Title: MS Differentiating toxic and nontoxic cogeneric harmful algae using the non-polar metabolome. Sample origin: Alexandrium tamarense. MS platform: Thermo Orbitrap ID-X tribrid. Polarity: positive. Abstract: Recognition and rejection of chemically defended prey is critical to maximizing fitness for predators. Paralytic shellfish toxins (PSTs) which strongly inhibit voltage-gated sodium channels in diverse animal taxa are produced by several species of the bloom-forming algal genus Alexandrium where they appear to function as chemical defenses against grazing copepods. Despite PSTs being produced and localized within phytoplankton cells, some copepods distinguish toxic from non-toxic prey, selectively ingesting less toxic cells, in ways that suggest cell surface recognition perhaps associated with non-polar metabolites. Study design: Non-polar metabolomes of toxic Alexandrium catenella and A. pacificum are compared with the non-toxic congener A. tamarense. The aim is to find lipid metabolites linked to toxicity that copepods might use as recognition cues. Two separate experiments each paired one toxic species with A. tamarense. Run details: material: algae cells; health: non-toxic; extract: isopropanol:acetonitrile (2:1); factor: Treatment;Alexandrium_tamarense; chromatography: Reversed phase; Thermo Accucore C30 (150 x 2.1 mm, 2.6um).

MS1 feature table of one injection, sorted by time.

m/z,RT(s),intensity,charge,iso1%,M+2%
764.575,398,1.2e6,1,46,-
568.530,398,7.3e5,1,53,-
596.561,398,5.0e5,1,49,-
458.420,398,4.6e5,1,44,-
663.454,398,4.0e5,1,54,-
814.619,398,3.5e6,1,49,12
772.573,398,2.8e6,-,-,-
872.604,398,1.8e6,1,70,20
971.695,398,1.5e6,1,71,22
886.713,398,1.5e6,1,62,16
551.503,398,1.0e6,1,39,-
786.588,398,7.4e5,1,67,-
908.698,398,6.5e5,-,-,-
680.480,398,5.4e5,1,63,-
807.593,398,4.1e5,2,100,-
994.771,399,2.4e6,1,73,26
1369.821,399,1.2e6,1,88,30
1062.833,399,1.2e6,1,79,21
1197.931,399,7.2e5,1,42,-
852.540,399,4.8e5,-,-,-
1250.917,399,1.8e6,1,87,38
992.755,399,1.8e6,1,72,-
1142.953,399,1.1e6,1,84,37
1386.848,399,9.3e5,1,85,34
854.687,399,8.8e5,1,65,18
1076.849,399,8.0e5,1,77,32
688.609,399,7.2e5,1,57,-
1168.802,399,6.2e5,1,85,37
853.546,399,5.7e5,1,47,-
822.682,399,5.3e5,1,38,-
1022.802,399,4.6e5,1,76,-
862.656,399,4.2e5,1,57,-
1012.818,399,3.9e5,-,-,-
1582.138,400,2.7e6,1,101,59
798.640,400,1.5e6,1,68,16
1144.802,400,1.5e6,1,62,25
1092.771,400,1.0e6,1,76,-
1200.901,400,9.4e5,1,86,50
903.563,400,8.1e5,1,45,-
946.713,400,5.5e5,1,62,-
